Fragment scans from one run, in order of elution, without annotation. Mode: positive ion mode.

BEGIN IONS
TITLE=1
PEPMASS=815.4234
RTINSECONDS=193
171.1107 36
241.0806 55
258.1088 100
286.1376 92
300.1500 44
342.1259 65
357.1743 100
371.1896 75
383.1824 45
442.2333 49
442.2526 50
470.2596 56
472.2670 39
513.2896 38
541.2955 73
655.3518 44
726.3722 58
815.4176 98
END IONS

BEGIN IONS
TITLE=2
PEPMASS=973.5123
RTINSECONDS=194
169.0946 38
213.0821 27
240.1358 65
241.0807 23
311.1669 26
342.1267 77
360.1388 52
408.2238 28
413.1656 100
414.1680 22
431.1755 72
599.2850 25
639.3630 51
670.2903 24
758.4358 42
758.9365 39
759.4161 22
973.5144 85
END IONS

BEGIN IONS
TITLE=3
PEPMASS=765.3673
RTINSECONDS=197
110.0701 27
175.1173 15
178.1327 12
195.0857 21
224.1135 11
252.1062 21
309.1254 11
337.1978 35
365.1921 28
422.2061 15
651.8012 13
662.8029 10
680.3364 11
680.8326 11
708.8281 17
745.3823 22
756.8615 17
765.3677 100
END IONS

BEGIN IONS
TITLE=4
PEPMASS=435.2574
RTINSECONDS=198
129.1016 43
130.0854 22
147.1120 26
185.1636 100
186.1225 16
197.1276 16
199.1066 91
204.1343 84
215.1375 28
227.1023 93
228.1061 20
283.1382 25
301.1501 49
318.1759 53
329.1801 35
329.6812 18
340.1842 23
431.2597 52
END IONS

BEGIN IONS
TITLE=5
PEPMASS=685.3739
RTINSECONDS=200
101.0684 33
129.0650 42
155.0815 29
200.1031 100
200.1377 31
217.1289 45
243.1062 40
256.1263 27
314.1431 36
328.1596 31
346.2053 39
425.1765 46
442.2006 32
485.2341 33
534.2953 28
538.2682 55
555.2896 28
556.2763 35
END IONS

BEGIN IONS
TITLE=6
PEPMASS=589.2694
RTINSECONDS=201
129.1009 13
147.1134 7
157.1329 100
158.1355 13
171.1120 6
183.1115 6
185.1277 49
185.1633 11
186.1297 6
201.1246 7
228.1320 6
248.1079 6
272.1707 9
284.1975 6
384.1952 6
414.1232 7
466.1451 9
553.7554 7
END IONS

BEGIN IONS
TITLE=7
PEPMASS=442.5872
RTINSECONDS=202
110.0704 94
120.0793 83
129.1031 80
136.0751 40
141.1014 52
169.0964 52
175.1173 55
177.1019 50
183.1159 100
185.0564 44
186.1269 45
195.0401 52
215.1400 73
230.0758 52
230.1460 41
235.1191 45
271.1793 56
305.1941 61
END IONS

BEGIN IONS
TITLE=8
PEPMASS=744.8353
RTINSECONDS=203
129.0982 23
147.1099 16
157.1321 24
169.0970 16
172.0590 14
187.0727 14
247.0753 17
248.1602 16
288.1139 14
316.1158 52
326.1646 14
349.2055 15
387.1510 25
392.1865 15
504.2201 15
596.7556 15
741.8635 19
744.8358 100
END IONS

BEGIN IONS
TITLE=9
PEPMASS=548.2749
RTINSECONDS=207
101.0711 48
110.0698 71
120.0809 89
127.0833 51
129.1011 78
136.0746 82
143.1191 100
156.0763 74
169.1342 51
187.1081 52
187.1436 93
216.1358 50
219.1548 52
226.1169 55
227.1051 53
230.1265 50
255.1451 58
272.1618 50
END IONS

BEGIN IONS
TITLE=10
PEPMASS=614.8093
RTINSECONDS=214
129.1030 39
143.1190 38
155.0787 48
157.0990 36
175.1181 67
183.1089 59
211.1083 36
213.0865 38
228.1322 57
230.1161 43
256.0909 52
268.1289 55
284.1614 53
342.1276 100
355.2006 36
364.6993 37
387.2712 61
388.2750 41
END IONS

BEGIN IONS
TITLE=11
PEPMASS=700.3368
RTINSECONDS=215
110.0699 15
159.1117 95
173.1223 14
182.0749 13
187.1078 39
217.0780 16
245.0777 18
284.1263 20
344.1429 30
355.1950 16
359.2018 100
360.2061 15
428.7057 26
431.1752 43
516.2726 22
526.2569 17
544.2561 16
630.3206 18
END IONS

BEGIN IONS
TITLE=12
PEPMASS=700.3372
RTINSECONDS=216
129.1005 19
159.1115 100
169.1368 23
187.1064 45
217.0793 17
227.0663 24
228.1373 19
311.1740 16
316.1505 19
326.1757 20
359.2036 90
360.2039 24
431.1741 24
516.2522 24
607.2888 16
630.3167 18
697.2650 19
698.3477 27
END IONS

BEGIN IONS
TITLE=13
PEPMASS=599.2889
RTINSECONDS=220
102.0516 19
110.0692 21
120.0790 18
129.1014 29
130.0477 18
136.0746 17
159.0898 16
175.0691 33
183.1492 15
185.0555 18
197.0534 18
211.1150 16
229.1534 100
230.1531 28
242.0791 21
242.1505 15
244.1229 16
322.1476 19
END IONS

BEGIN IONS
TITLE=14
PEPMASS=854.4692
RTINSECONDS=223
200.0997 21
227.1078 17
228.1307 19
356.1865 20
425.1699 17
427.2243 23
442.2339 18
510.2621 19
527.2859 25
538.2670 34
539.2696 28
555.2863 36
556.2832 32
640.3739 21
651.3392 39
652.3480 26
668.3672 100
669.3720 24
END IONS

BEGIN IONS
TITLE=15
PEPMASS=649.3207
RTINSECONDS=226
129.1011 21
136.0764 27
173.1248 28
201.1229 33
215.1381 30
217.0756 22
221.0944 39
227.0961 26
229.1160 86
263.1063 24
285.1355 27
293.1150 24
298.1400 100
316.1494 75
383.2306 32
411.2230 45
412.2209 24
616.2692 22
END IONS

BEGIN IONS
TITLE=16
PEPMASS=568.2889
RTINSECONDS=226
101.0698 38
120.0796 39
129.1011 83
136.0745 69
141.1018 37
147.1146 40
159.0902 39
173.0914 35
187.1072 100
187.1425 96
197.1292 51
201.1219 65
215.1038 44
215.1367 55
217.0810 38
253.1662 40
356.1455 35
453.1986 35
END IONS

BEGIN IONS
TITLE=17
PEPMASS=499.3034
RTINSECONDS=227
120.0811 17
129.1006 33
136.0736 18
143.1153 11
169.1330 100
170.1362 11
175.1078 19
183.1473 11
197.1268 31
197.1658 17
201.1234 20
228.1312 14
272.1593 59
273.1606 14
299.2091 11
368.1938 13
441.3171 18
469.3131 13
END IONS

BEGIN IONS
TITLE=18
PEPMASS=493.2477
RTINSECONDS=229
101.0698 47
110.0703 48
115.0858 46
120.0802 100
129.1013 85
136.0744 94
147.1100 44
158.0917 38
159.0889 54
167.0836 42
175.1186 54
186.1207 46
197.1258 44
209.0935 38
215.1388 39
216.0962 51
226.1198 85
254.1513 44
END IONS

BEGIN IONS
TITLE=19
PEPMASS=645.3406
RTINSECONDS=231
129.1016 35
136.0740 42
150.0578 37
157.0957 30
167.0802 31
171.1109 28
185.0916 42
190.0532 33
197.1293 29
199.1798 59
215.1375 33
227.1745 28
240.1328 35
251.1039 51
268.1263 48
286.1411 35
435.1896 100
436.1958 45
END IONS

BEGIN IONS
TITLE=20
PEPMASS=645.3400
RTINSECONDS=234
115.0824 44
129.1017 100
169.1297 47
171.1108 63
185.0911 73
187.1082 49
190.0519 49
199.1816 44
200.1019 43
215.1359 59
227.1744 50
229.1183 51
231.0948 50
234.1254 48
302.1129 44
316.1617 48
435.1855 60
506.2237 51
END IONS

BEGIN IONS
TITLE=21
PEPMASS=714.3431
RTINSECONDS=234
110.0704 4
155.1176 33
156.1214 4
183.1477 6
203.0657 5
203.1204 58
204.1228 9
229.1545 100
230.1567 9
231.1146 22
239.1122 8
247.0753 9
346.1414 11
347.1419 5
439.2330 5
586.2685 5
595.3246 6
605.2212 5
END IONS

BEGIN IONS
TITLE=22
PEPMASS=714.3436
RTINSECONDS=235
104.0512 6
110.0708 7
129.0998 6
155.1165 33
183.1491 8
185.1649 10
203.0645 6
203.1208 34
204.1237 6
205.1172 7
229.1543 100
230.1570 15
231.1141 19
239.1138 10
247.0754 7
340.1587 6
346.1413 9
452.2223 6
END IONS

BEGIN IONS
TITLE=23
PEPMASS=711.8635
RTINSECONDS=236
110.0699 6
183.1491 3
185.1640 37
186.1668 6
203.1208 7
213.1585 14
229.1168 5
229.1541 100
230.1562 16
239.1127 5
252.1092 6
328.1850 9
351.1746 4
353.1553 7
375.1177 4
452.2269 7
597.7922 4
608.3134 5
END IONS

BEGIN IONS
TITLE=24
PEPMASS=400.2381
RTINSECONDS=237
115.0842 12
120.0798 100
121.0831 14
143.1168 58
157.0963 32
158.0917 12
167.0803 19
171.1117 13
173.1268 34
175.1191 19
185.0910 34
197.1042 10
201.1227 13
255.1449 27
272.1706 18
280.1622 10
298.1715 11
392.7397 21
END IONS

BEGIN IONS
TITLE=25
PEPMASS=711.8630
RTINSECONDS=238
129.1013 6
155.1164 8
183.1491 11
185.1643 61
186.1659 9
203.1198 9
213.1582 21
229.1154 7
229.1545 100
230.1561 19
239.1150 7
252.1089 11
328.1852 15
329.1877 7
351.1761 14
353.1555 11
452.2225 10
531.2119 6
END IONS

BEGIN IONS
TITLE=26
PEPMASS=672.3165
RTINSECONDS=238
110.0722 21
120.0804 90
129.1014 47
136.0759 39
147.1104 23
159.0898 44
173.1285 100
201.1230 83
215.1380 17
227.1702 24
235.1085 19
242.1520 22
243.1362 16
244.1630 44
263.1017 27
314.2023 31
388.2211 25
672.3069 19
END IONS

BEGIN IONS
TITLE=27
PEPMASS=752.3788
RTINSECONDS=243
136.0730 38
143.1185 62
171.1110 48
221.0901 36
227.1087 37
249.1056 100
265.1153 47
289.1537 35
322.1396 40
341.2181 50
391.1985 42
402.2318 37
451.1826 47
476.2859 55
492.2492 39
564.2562 44
750.4030 36
752.3714 98
END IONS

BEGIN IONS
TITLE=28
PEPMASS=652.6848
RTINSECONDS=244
110.0704 30
129.1012 30
143.1163 75
171.1106 40
211.1441 44
226.1537 38
227.1006 31
244.1644 100
325.1892 51
337.1470 50
356.1470 28
358.2018 33
402.6943 25
465.2086 26
493.2030 50
568.3418 82
639.3754 28
650.8365 31
END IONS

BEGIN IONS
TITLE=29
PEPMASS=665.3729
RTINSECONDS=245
129.1006 74
136.0726 36
155.0785 43
173.1279 42
183.1066 32
201.1222 100
214.1553 35
219.1358 44
229.1175 91
242.1487 34
242.1875 39
258.1442 66
286.1214 37
385.1910 59
486.2617 33
513.2826 41
603.3148 43
622.0275 88
END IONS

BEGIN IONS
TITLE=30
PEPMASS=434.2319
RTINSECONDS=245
110.0690 47
120.0801 80
129.0666 57
129.1014 77
155.0809 43
158.0922 41
169.1318 45
173.1262 45
181.0572 47
185.1645 41
197.1266 61
198.1274 39
201.1238 95
215.1135 42
226.1173 42
232.1391 41
249.1203 41
345.2237 100
END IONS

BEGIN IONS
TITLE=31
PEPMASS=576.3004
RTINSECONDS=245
102.0532 30
110.0695 34
120.0788 57
129.1002 58
136.0756 48
159.1111 31
171.1481 64
183.1124 40
183.1470 32
186.0875 32
199.1444 49
201.1218 71
240.1328 39
243.1326 42
261.1585 32
263.1394 31
314.1698 100
315.1752 30
END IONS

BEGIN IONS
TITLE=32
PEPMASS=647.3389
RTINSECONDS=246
129.1008 15
143.1165 16
147.1102 15
169.1305 15
171.1473 15
199.1430 28
200.1446 16
201.1218 28
215.1391 14
221.0965 14
229.1180 18
314.1699 100
315.1739 35
328.1894 19
399.2567 19
427.2568 30
428.2519 16
647.3439 19
END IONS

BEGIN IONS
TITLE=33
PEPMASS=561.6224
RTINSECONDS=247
110.0703 100
129.1017 46
131.0797 48
136.0739 60
140.0681 40
159.0907 73
183.1489 47
185.1672 42
187.1056 51
195.0791 39
200.1386 51
201.1207 62
211.1455 51
215.1373 77
229.1142 40
239.1137 45
312.1568 39
327.1284 64
END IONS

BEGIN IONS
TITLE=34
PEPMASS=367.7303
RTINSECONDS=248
110.0707 36
120.0787 5
138.0651 7
157.1324 31
162.1028 16
166.0602 29
181.1090 20
185.1263 9
207.1242 21
209.1031 18
217.1102 5
235.1181 100
236.1213 11
237.0975 5
249.1687 4
304.1767 6
306.1553 21
307.1560 5
END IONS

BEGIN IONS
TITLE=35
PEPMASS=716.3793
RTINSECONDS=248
136.0743 44
171.1113 61
187.1416 46
215.1388 62
228.1329 54
229.1189 34
243.1337 43
263.0887 88
284.1961 60
286.1384 60
313.2235 45
341.2190 100
342.2192 67
356.2167 37
426.3087 71
486.2607 40
546.2693 34
716.3785 64
END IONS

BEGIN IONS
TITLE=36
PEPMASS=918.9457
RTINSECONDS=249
175.1174 24
186.0868 47
186.1239 21
229.0924 15
272.1314 16
300.1284 100
301.1313 26
337.1529 14
361.1795 26
371.2041 52
399.2000 99
495.2542 18
582.2829 15
628.3404 58
629.3409 39
791.4066 20
792.4019 16
918.9460 37
END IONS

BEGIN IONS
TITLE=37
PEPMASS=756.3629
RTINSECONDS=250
110.0701 82
120.0819 25
129.1032 52
136.0767 67
186.0860 25
200.1391 26
215.1388 34
229.1128 34
242.1617 27
243.1406 30
272.1595 26
346.1264 34
385.1672 34
643.3570 27
664.2886 29
691.8614 34
720.8491 26
756.3613 100
END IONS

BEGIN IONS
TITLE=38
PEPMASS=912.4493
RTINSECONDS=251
127.0838 29
155.0798 33
175.1182 29
186.0859 30
269.1225 67
287.1344 89
294.1834 33
361.1810 40
368.1910 94
386.2003 72
628.3370 100
629.3432 34
680.3642 39
681.3566 30
791.3993 45
792.4113 32
793.4367 49
794.4376 28
END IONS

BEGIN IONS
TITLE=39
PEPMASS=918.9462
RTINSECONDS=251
175.1173 26
186.0859 48
186.1215 23
201.0948 24
214.1218 22
290.1441 35
300.1280 75
314.1345 22
328.1628 41
361.1816 61
369.1756 23
399.1989 89
582.2722 25
598.3080 23
628.3394 100
629.3297 43
791.3991 42
918.9370 24
END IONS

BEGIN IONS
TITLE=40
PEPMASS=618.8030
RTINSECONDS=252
120.0801 100
129.1011 13
159.0915 47
175.1184 30
263.1010 27
290.1441 16
389.2124 17
393.9701 18
413.9758 17
415.9723 12
431.2317 13
455.9849 13
475.9901 24
477.9904 30
517.3077 19
540.0060 88
558.0178 31
618.8013 29
END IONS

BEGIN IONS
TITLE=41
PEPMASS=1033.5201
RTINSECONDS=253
286.1733 11
344.1824 8
357.2114 8
397.2062 23
415.2167 31
435.1897 100
436.1924 18
437.1877 8
468.2424 12
486.2539 28
500.3053 10
506.2248 34
528.3011 23
571.3380 8
581.3291 14
599.3385 54
600.3414 26
1033.5153 36
END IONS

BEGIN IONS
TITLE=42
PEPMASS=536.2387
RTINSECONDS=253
120.0793 59
129.1022 50
136.0741 94
186.1218 39
197.1290 40
201.1217 68
215.1355 100
361.1800 50
367.6717 49
368.1663 50
375.1905 41
397.1913 69
420.1969 47
420.6960 54
461.7144 54
470.7188 42
527.2383 40
536.2386 70
END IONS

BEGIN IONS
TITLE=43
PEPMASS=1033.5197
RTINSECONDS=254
314.1732 11
339.1945 11
397.2080 33
415.2166 31
435.1907 100
436.1940 16
468.2474 16
486.2535 40
500.3077 11
506.2263 43
507.2276 15
528.3022 28
571.3437 10
581.3260 16
582.3245 12
599.3381 73
600.3400 19
1033.5188 33
END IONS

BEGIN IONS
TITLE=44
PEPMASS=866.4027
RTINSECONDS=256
120.0797 9
129.1030 10
159.0890 21
187.1100 10
201.1199 10
320.1176 11
325.1957 10
333.1891 29
376.1418 10
433.1716 10
434.1804 9
434.2434 9
491.2584 13
492.2538 10
516.2081 12
534.2214 10
597.3071 9
866.4025 100
END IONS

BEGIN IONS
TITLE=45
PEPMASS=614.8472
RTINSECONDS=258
110.0705 50
120.0806 100
129.1026 68
136.0753 43
143.1181 54
155.0814 63
159.0887 40
172.0699 61
173.1292 43
183.1495 43
185.1637 60
187.1432 41
201.1235 96
215.1417 74
229.1167 39
230.1603 37
284.1955 46
385.1954 36
END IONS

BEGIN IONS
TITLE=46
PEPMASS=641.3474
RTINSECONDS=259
110.0696 52
120.0826 77
129.1006 69
197.1295 56
201.1021 58
207.1124 100
226.1182 61
229.0994 61
229.1533 56
235.1040 91
237.1239 52
244.1320 56
244.1645 81
254.1489 56
255.1470 52
364.1454 55
376.1761 58
596.3490 58
END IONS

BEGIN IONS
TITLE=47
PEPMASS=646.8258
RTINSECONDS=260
120.0791 40
129.1021 70
141.1005 40
153.1018 55
173.1236 48
187.1038 41
201.1206 99
202.1240 43
212.1023 44
215.1033 43
229.1086 66
229.1551 40
255.1451 42
303.1035 40
358.1574 76
376.1727 51
644.0113 100
644.3565 41
END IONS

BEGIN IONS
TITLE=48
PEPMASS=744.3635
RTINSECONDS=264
129.1013 27
145.0610 14
186.1227 23
244.0935 15
247.1091 56
260.0867 44
283.1746 100
284.1744 22
286.1027 24
328.1885 12
331.1221 26
357.1394 15
374.1661 16
384.1499 19
402.1599 55
515.2451 20
529.2775 57
530.2778 28
END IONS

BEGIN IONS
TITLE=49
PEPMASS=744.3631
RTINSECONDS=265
129.1018 32
155.0802 22
186.1222 28
201.1208 15
244.0928 16
247.1091 55
260.0890 45
283.1764 100
284.1811 18
331.1236 27
346.1472 16
357.1428 18
374.1666 17
384.1501 19
402.1625 66
515.2444 21
529.2802 75
530.2812 20
END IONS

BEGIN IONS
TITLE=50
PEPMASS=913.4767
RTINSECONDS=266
136.0722 60
139.0840 22
159.0733 24
229.1481 37
231.0955 29
244.1655 72
265.1139 24
286.1423 31
314.1484 23
327.1265 22
327.2034 27
430.2201 24
445.2106 22
529.2620 100
530.2673 31
628.3201 27
910.4742 29
911.4368 32
END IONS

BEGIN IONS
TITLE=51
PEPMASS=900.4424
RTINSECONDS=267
185.0922 24
187.1084 41
201.1176 22
229.1549 100
230.1573 25
242.1127 58
245.1325 22
260.1235 45
279.1165 23
288.1316 21
318.1652 84
319.1671 27
345.2120 30
348.1353 22
373.2070 22
419.1677 44
439.2302 23
715.3767 29
END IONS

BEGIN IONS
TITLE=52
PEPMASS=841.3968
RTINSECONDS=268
136.0762 22
155.0811 32
157.0886 22
186.0890 28
205.0781 21
212.0986 21
213.0796 20
240.1707 20
268.1656 22
286.1783 32
287.1317 27
300.1275 22
339.2036 45
371.1997 21
399.1967 34
459.2407 38
472.2357 100
635.2969 27
END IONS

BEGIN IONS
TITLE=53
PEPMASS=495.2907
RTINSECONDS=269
110.0711 33
120.0790 100
121.0853 22
129.1016 60
143.1154 21
169.0974 19
175.1168 31
183.1453 17
201.1219 30
215.1366 18
219.1485 31
226.0791 19
229.1511 20
233.1600 38
244.0945 23
261.1553 24
413.1847 20
493.2617 18
END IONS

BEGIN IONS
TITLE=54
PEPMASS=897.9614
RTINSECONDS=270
136.0751 15
171.1106 12
175.1061 9
185.0918 13
201.1216 8
203.1009 14
229.1145 8
229.1540 100
230.1579 11
242.1128 16
252.1125 9
260.1210 31
345.2129 31
373.2083 33
454.2629 20
472.2705 14
897.9504 10
897.9716 11
END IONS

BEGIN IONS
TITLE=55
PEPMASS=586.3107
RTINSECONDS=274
102.0580 37
110.0690 57
120.0789 73
129.0621 33
129.1014 60
136.0724 30
145.0992 52
159.0880 34
173.1264 28
185.1626 100
197.1272 30
201.1215 66
213.1605 36
217.0970 28
245.1243 52
372.1989 33
498.6760 28
584.2671 27
END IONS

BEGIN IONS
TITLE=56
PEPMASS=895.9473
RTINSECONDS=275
223.1072 57
243.1340 11
251.1013 69
252.1056 11
380.1454 100
381.1455 18
398.1670 14
475.2273 33
493.2288 18
588.3095 13
649.8329 20
650.3331 21
650.8391 11
689.3536 27
706.3821 14
706.8752 12
802.4347 15
895.9515 18
END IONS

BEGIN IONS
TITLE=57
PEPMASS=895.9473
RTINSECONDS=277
223.1059 65
243.1344 12
251.1023 55
270.1056 14
380.1446 100
381.1470 32
398.1667 12
475.2227 31
493.2345 15
497.2396 11
649.8367 27
650.3403 16
689.3538 11
690.3645 17
705.3044 11
706.3625 18
802.4448 16
895.9588 18
END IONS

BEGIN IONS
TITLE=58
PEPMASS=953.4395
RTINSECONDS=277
136.0741 24
147.1098 13
213.0876 12
226.1610 12
244.1663 70
245.1678 12
328.1234 10
343.2387 10
479.2511 12
593.3205 11
610.3016 12
652.3168 16
913.4583 100
913.9635 95
914.4614 66
914.9347 16
914.9802 15
937.4848 11
END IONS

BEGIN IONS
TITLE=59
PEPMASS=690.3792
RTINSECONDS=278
120.0811 66
129.1005 62
159.0901 46
183.1499 31
197.1275 38
201.1251 41
207.1110 41
215.1372 45
226.1186 54
235.1078 59
244.1296 34
244.1653 73
245.1656 38
277.1211 57
316.1672 30
447.2305 30
463.2149 36
690.3802 100
END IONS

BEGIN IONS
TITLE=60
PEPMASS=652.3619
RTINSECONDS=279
102.0551 39
110.0699 43
120.0795 59
129.1023 48
136.0744 60
175.1187 65
185.1643 88
197.1286 43
199.0756 48
200.1333 37
201.1199 65
213.1574 100
227.1027 97
231.1044 42
288.1982 56
488.2835 38
495.7616 47
546.2902 39
END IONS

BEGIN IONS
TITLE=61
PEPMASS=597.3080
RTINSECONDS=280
110.0709 41
120.0785 50
129.1035 58
136.0757 80
137.0741 62
143.1175 94
169.0962 60
171.1134 100
211.1443 42
215.1393 47
228.1365 43
231.0970 44
243.1112 47
243.1371 42
265.1118 52
277.1189 41
300.1911 52
304.1314 47
END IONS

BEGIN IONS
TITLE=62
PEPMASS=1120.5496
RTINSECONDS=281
223.1073 9
251.1026 16
287.1357 8
370.1687 9
380.1439 29
398.1658 27
399.1705 11
469.2374 9
493.2273 12
497.2338 23
628.3279 100
629.3278 29
741.4125 19
742.4077 9
890.3875 15
891.3836 12
989.4576 13
1120.5475 45
END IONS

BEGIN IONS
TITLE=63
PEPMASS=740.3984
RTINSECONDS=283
102.0531 30
120.0801 45
136.0747 72
143.1167 25
171.1127 92
175.1178 63
187.0706 31
247.1063 26
265.1166 24
274.1878 35
300.1549 100
301.1557 21
350.1341 23
387.2694 72
500.3542 25
571.3905 36
685.4363 50
740.3991 57
END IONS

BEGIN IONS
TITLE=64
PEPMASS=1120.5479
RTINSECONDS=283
223.1066 13
251.1024 13
380.1449 21
381.1446 8
398.1663 28
469.2383 11
497.2333 28
611.3018 10
628.3297 100
629.3304 29
630.3328 8
741.4122 15
762.3279 10
890.3763 20
891.3882 16
989.4583 16
990.4471 13
1120.5513 51
END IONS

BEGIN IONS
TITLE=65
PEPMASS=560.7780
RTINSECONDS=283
120.0786 18
129.1008 17
136.0748 25
173.1274 19
185.0924 23
201.1239 31
213.0856 34
223.1071 100
224.1094 19
229.1166 30
231.1674 15
251.1019 47
269.1207 18
270.1081 20
287.1304 35
288.1354 16
380.1447 28
398.1656 39
END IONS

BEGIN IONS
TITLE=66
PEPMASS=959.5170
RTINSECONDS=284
136.0768 58
183.1498 29
217.0852 27
244.1636 100
280.1302 22
336.1234 30
357.2524 28
434.1733 30
462.1660 22
480.1581 26
572.2390 29
593.2504 29
627.3647 27
707.3215 22
955.5112 24
957.4521 26
957.9751 26
959.5198 76
END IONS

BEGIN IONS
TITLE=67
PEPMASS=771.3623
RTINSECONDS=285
120.0817 19
155.0802 56
187.1070 16
199.1796 41
227.1736 24
229.1541 14
231.1165 15
274.1524 17
302.1507 46
343.1422 16
361.1522 19
423.2330 27
652.3077 28
658.2783 100
658.7811 92
659.2763 37
659.7791 26
660.2888 14
END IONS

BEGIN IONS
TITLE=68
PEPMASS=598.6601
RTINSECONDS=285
110.0712 49
120.0782 71
129.1004 73
136.0749 50
159.0908 38
173.1252 37
183.1476 70
186.1230 44
187.0705 55
201.1219 100
211.1418 63
217.1389 37
229.1166 44
263.1363 42
311.1719 47
396.1948 47
400.2672 83
401.2686 39
END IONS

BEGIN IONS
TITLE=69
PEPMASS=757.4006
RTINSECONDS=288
120.0792 14
129.1057 15
173.0561 9
173.1259 12
174.0616 18
213.0860 11
240.1361 12
242.1490 14
289.0841 20
346.1066 100
347.1139 16
431.1979 14
459.1885 39
460.1915 13
479.2764 11
742.3898 14
754.4164 19
757.4071 21
END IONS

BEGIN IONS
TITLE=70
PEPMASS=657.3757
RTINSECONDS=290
120.0790 29
129.1016 17
136.0762 16
147.1108 16
173.1268 17
174.0571 18
183.1482 29
187.1426 100
201.1240 25
211.1434 38
215.1389 74
216.1428 16
226.1549 17
231.1079 15
244.1629 38
300.1539 20
493.7692 45
494.2652 18
END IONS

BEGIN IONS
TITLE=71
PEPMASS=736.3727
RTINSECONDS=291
120.0789 50
129.0996 29
136.0745 53
155.0816 24
167.0807 22
175.1171 25
185.0902 23
187.1055 35
201.1226 25
215.1346 22
229.1156 33
298.1780 23
314.6741 41
341.1811 23
463.2527 23
531.2872 27
628.3423 100
629.3401 27
END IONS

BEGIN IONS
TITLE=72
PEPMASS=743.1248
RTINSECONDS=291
120.0765 12
136.0750 54
137.0788 11
155.0792 19
158.0903 9
159.1087 8
175.1185 33
198.0830 10
201.1217 26
314.6722 34
315.1738 20
361.1827 13
454.2239 9
474.2654 10
531.2890 21
611.3055 11
628.3373 100
629.3416 25
END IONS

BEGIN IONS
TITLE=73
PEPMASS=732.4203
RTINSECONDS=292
110.0720 39
129.1027 41
136.0750 37
147.1089 29
167.0814 55
169.1364 30
173.1275 30
185.0905 100
189.1196 29
201.1245 29
215.1364 59
247.1423 41
270.1801 29
280.1654 59
298.1761 67
299.1687 54
486.2950 89
643.3868 38
END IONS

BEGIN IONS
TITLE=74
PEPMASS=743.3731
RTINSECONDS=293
104.0507 19
120.0795 17
136.0744 68
158.0920 19
175.1181 24
201.1220 34
229.1197 15
230.1185 19
314.6754 41
315.1711 20
344.1427 15
361.1829 14
396.2007 19
454.2252 19
531.2871 29
628.3381 100
629.3414 26
630.3398 14
END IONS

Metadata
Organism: Mus musculus
MS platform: maXis
Preparation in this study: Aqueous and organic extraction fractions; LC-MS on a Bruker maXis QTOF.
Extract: aqueous
Project: Mouse dataset
Accession: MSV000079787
